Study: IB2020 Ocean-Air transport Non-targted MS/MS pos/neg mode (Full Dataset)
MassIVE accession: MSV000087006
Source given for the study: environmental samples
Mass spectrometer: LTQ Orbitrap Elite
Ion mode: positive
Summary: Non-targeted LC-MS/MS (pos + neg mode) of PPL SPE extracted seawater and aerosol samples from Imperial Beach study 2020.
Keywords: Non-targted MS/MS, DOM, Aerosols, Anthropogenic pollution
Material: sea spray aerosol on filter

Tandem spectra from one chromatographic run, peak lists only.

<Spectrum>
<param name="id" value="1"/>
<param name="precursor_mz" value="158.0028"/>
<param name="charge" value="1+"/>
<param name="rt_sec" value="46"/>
<mz_values>97.007 106.992 125.002 130.008 148.018 158.002</mz_values>
<intensity_values>177 153 999 51 79 86</intensity_values>
</Spectrum>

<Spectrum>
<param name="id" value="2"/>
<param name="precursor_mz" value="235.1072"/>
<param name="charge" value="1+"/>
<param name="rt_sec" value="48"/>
<mz_values>111.053 113.963 131.974 151.039 189.163 217.122 217.158 235.106</mz_values>
<intensity_values>168 32 66 492 20 21 30 999</intensity_values>
</Spectrum>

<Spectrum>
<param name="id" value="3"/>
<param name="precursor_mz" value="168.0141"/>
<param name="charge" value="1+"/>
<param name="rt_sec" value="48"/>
<mz_values>130.982 144.997 168.013</mz_values>
<intensity_values>142 999 105</intensity_values>
</Spectrum>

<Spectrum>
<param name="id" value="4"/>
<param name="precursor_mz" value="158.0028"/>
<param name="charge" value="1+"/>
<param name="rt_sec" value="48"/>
<mz_values>97.007 106.992 125.002 130.008 148.019 158.003</mz_values>
<intensity_values>187 164 999 43 74 78</intensity_values>
</Spectrum>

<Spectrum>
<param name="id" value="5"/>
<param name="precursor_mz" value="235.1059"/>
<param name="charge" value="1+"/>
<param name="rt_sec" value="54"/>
<mz_values>111.053 131.974 151.039 207.053 225.064 235.106</mz_values>
<intensity_values>168 24 498 107 22 999</intensity_values>
</Spectrum>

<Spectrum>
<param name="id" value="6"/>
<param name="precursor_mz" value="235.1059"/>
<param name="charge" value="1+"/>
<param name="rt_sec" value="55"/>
<mz_values>111.053 131.974 151.039 163.028 207.054 217.158 225.064 235.106</mz_values>
<intensity_values>179 33 498 31 165 28 24 999</intensity_values>
</Spectrum>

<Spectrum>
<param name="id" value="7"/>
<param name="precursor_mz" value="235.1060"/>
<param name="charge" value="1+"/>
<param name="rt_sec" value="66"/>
<mz_values>111.053 151.039 217.159 235.106</mz_values>
<intensity_values>153 445 22 999</intensity_values>
</Spectrum>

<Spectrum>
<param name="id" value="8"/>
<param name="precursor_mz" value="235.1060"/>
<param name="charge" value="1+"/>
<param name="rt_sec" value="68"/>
<mz_values>111.053 131.974 151.039 235.106</mz_values>
<intensity_values>157 23 443 999</intensity_values>
</Spectrum>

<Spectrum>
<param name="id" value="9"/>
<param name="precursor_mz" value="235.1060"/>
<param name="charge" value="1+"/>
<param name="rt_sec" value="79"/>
<mz_values>111.053 151.039 235.106</mz_values>
<intensity_values>164 454 999</intensity_values>
</Spectrum>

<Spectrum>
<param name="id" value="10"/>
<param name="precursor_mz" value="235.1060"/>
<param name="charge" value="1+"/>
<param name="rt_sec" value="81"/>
<mz_values>111.053 151.039 217.159 235.106</mz_values>
<intensity_values>147 408 17 999</intensity_values>
</Spectrum>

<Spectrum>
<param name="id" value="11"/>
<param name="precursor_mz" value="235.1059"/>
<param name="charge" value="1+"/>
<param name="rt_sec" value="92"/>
<mz_values>111.053 148.989 151.039 207.031 217.013 235.106</mz_values>
<intensity_values>172 28 473 28 21 999</intensity_values>
</Spectrum>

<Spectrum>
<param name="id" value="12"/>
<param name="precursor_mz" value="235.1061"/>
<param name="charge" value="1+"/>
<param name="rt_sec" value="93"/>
<mz_values>111.053 131.974 148.990 151.039 207.031 217.158 235.106</mz_values>
<intensity_values>163 19 31 433 48 24 999</intensity_values>
</Spectrum>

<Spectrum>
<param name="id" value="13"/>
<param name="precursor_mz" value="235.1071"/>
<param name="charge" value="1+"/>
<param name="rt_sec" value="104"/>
<mz_values>111.053 148.989 151.039 205.015 207.031 217.014 217.159 235.106</mz_values>
<intensity_values>153 56 439 47 150 21 19 999</intensity_values>
</Spectrum>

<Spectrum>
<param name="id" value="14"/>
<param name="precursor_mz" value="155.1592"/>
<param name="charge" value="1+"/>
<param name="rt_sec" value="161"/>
<mz_values>91.054 92.060 121.098 130.010 155.159</mz_values>
<intensity_values>175 305 789 38 999</intensity_values>
</Spectrum>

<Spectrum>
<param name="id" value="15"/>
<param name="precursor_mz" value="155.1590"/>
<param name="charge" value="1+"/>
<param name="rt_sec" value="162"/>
<mz_values>91.054 92.060 121.098 155.159</mz_values>
<intensity_values>158 283 733 999</intensity_values>
</Spectrum>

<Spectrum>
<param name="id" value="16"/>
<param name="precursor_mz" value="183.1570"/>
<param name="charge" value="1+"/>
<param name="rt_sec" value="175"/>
<mz_values>123.080 161.064 165.091 165.146 183.158</mz_values>
<intensity_values>46 81 47 999 73</intensity_values>
</Spectrum>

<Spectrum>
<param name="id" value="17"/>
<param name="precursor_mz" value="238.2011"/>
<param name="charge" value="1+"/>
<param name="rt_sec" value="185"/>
<mz_values>84.974 92.067 117.091 130.907 138.128 178.086 192.102 196.097 196.133 206.155 210.113 217.248 220.062 220.096 220.132 220.168 232.742</mz_values>
<intensity_values>77 71 187 91 92 145 192 141 999 143 91 83 148 392 667 626 75</intensity_values>
</Spectrum>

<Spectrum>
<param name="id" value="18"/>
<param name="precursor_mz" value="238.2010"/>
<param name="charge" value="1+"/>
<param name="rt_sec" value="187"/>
<mz_values>76.001 77.921 110.059 134.059 151.878 164.105 171.873 178.049 178.084 192.102 196.095 196.132 206.154 220.096 220.132 220.169 221.828 223.135</mz_values>
<intensity_values>115 100 217 316 107 126 115 118 180 248 160 194 212 512 999 578 114 179</intensity_values>
</Spectrum>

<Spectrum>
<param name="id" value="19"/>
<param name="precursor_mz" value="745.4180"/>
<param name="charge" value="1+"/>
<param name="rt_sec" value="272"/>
<mz_values>745.418</mz_values>
<intensity_values>999</intensity_values>
</Spectrum>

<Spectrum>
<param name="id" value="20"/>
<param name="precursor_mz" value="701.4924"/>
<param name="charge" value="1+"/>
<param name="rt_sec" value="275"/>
<mz_values>701.388 701.491 701.644</mz_values>
<intensity_values>154 999 32</intensity_values>
</Spectrum>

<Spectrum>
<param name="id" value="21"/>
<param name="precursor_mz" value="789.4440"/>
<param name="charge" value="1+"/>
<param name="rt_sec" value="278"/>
<mz_values>789.443 789.566 789.625</mz_values>
<intensity_values>999 30 32</intensity_values>
</Spectrum>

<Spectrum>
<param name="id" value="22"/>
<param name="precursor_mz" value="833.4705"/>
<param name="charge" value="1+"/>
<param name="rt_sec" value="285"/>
<mz_values>833.470 833.667</mz_values>
<intensity_values>999 31</intensity_values>
</Spectrum>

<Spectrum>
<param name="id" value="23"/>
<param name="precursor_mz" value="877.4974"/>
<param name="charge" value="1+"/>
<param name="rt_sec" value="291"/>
<mz_values>877.496</mz_values>
<intensity_values>999</intensity_values>
</Spectrum>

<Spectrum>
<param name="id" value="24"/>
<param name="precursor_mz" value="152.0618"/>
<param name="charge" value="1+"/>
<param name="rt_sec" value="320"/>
<mz_values>103.054 127.055 128.057 145.065 146.068 152.062</mz_values>
<intensity_values>11 8 6 21 14 999</intensity_values>
</Spectrum>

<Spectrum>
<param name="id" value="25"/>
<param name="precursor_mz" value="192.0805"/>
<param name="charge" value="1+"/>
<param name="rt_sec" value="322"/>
<mz_values>169.064 187.044 192.081</mz_values>
<intensity_values>297 12 999</intensity_values>
</Spectrum>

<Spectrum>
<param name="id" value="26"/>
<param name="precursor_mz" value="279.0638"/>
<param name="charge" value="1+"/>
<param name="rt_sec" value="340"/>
<mz_values>201.128 215.144 219.101 219.138 221.116 223.000 233.117 233.152 241.010 243.138 247.059 251.070 251.164 261.111 261.146 279.062</mz_values>
<intensity_values>10 9 13 15 11 209 13 14 88 14 14 11 22 14 41 999</intensity_values>
</Spectrum>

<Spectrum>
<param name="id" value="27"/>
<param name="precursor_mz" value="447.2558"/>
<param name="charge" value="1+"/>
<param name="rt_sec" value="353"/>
<mz_values>55.076 58.908 60.002 61.942 76.055 78.019 107.086 115.990 120.947 121.039 135.117 151.075 154.873 161.963 191.792 195.063 245.055 249.111 255.121 256.125 261.131 273.130 306.090 320.943 375.232 411.193 415.229 429.187 429.240 447.253</mz_values>
<intensity_values>14 14 14 13 19 12 14 13 13 31 15 16 13 13 15 17 15 17 29 30 234 21 15 16 31 13 16 22 27 999</intensity_values>
</Spectrum>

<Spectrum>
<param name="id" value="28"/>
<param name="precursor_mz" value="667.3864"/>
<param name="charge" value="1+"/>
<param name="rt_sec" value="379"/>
<mz_values>199.093 271.151 376.203 463.251 464.254 481.261 635.360 667.388</mz_values>
<intensity_values>38 33 32 179 445 715 129 999</intensity_values>
</Spectrum>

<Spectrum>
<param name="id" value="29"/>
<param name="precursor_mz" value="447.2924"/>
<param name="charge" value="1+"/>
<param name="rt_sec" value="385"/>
<mz_values>446.335 447.292 447.338</mz_values>
<intensity_values>210 999 45</intensity_values>
</Spectrum>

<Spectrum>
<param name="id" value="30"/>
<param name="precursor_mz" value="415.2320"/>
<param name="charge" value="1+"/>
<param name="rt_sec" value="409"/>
<mz_values>83.085 89.059 97.101 107.085 125.096 133.086 135.080 143.106 153.091 171.101 175.096 189.112 203.127 227.127 397.225 415.228</mz_values>
<intensity_values>110 227 364 102 951 190 70 119 103 220 54 999 44 264 51 629</intensity_values>
</Spectrum>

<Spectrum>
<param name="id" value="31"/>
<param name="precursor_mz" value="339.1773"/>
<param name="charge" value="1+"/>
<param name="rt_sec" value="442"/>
<mz_values>339.178 339.212</mz_values>
<intensity_values>999 227</intensity_values>
</Spectrum>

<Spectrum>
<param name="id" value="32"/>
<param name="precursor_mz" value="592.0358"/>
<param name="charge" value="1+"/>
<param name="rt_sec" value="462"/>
<mz_values>96.081 258.126 260.124 354.141 372.148 374.145 411.981 429.990 454.073 520.317 574.025 592.035</mz_values>
<intensity_values>40 215 50 64 999 396 55 65 60 57 69 328</intensity_values>
</Spectrum>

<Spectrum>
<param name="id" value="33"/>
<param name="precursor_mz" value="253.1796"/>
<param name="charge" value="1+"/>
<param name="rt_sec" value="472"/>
<mz_values>81.069 95.085 99.044 107.086 109.065 109.101 119.085 121.101 123.080 127.075 133.101 135.116 137.096 139.075 139.111 147.117 151.112 159.117 175.111 175.148 177.127 179.107 189.164 193.122 193.158 199.148 207.174 211.111 211.168 217.158 225.090 225.127 235.111 235.132 235.169 253.176</mz_values>
<intensity_values>93 145 98 90 91 171 130 269 93 143 106 118 109 84 89 88 116 92 145 202 110 134 167 105 137 93 105 106 90 245 116 80 94 155 727 999</intensity_values>
</Spectrum>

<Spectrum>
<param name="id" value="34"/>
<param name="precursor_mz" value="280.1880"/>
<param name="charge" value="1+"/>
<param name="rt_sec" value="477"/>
<mz_values>81.070 95.086 99.081 110.104 134.069 145.103 164.149 214.244 230.838 236.025 240.143 242.106 260.026 262.183 262.224 264.022 280.185</mz_values>
<intensity_values>14 19 19 11 14 12 12 18 12 15 13 12 40 39 20 23 999</intensity_values>
</Spectrum>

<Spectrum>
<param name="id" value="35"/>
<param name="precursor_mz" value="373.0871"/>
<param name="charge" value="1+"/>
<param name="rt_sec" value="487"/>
<mz_values>177.054 195.065 209.080 251.091 373.086</mz_values>
<intensity_values>71 999 162 126 74</intensity_values>
</Spectrum>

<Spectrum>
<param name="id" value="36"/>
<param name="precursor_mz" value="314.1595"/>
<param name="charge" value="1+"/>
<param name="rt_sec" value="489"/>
<mz_values>53.955 85.987 100.093 111.029 114.091 131.165 173.919 183.174 198.185 199.189 216.214 254.143 283.172 296.168</mz_values>
<intensity_values>313 319 312 410 408 326 328 380 728 861 999 412 377 574</intensity_values>
</Spectrum>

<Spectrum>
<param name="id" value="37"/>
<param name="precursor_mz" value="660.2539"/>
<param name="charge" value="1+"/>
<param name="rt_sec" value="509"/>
<mz_values>89.060 133.086 213.111 227.127 228.132 264.040 285.787 302.057 320.065 389.083 416.123 472.150 490.158</mz_values>
<intensity_values>74 85 80 999 61 307 46 95 162 42 340 348 110</intensity_values>
</Spectrum>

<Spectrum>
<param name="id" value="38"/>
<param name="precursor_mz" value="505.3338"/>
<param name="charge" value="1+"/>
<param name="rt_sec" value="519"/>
<mz_values>105.069 109.101 123.080 193.121 229.140 237.108 251.125 261.146 263.124 275.160 277.140 291.154 305.171 307.149 321.166 433.250 445.253 473.249 505.339</mz_values>
<intensity_values>9 13 12 10 12 12 8 12 11 18 15 17 11 7 12 12 12 10 999</intensity_values>
</Spectrum>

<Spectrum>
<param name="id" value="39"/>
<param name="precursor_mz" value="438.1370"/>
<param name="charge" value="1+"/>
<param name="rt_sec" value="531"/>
<mz_values>219.056 233.075 275.120 327.045 335.169 341.058 354.070 356.087 392.105 397.106 410.116 415.121 433.133 438.143</mz_values>
<intensity_values>69 46 128 68 40 63 116 43 170 94 989 833 999 183</intensity_values>
</Spectrum>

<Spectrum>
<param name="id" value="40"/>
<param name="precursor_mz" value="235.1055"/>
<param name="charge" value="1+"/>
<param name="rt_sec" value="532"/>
<mz_values>111.053 151.039 152.042 235.106</mz_values>
<intensity_values>195 494 25 999</intensity_values>
</Spectrum>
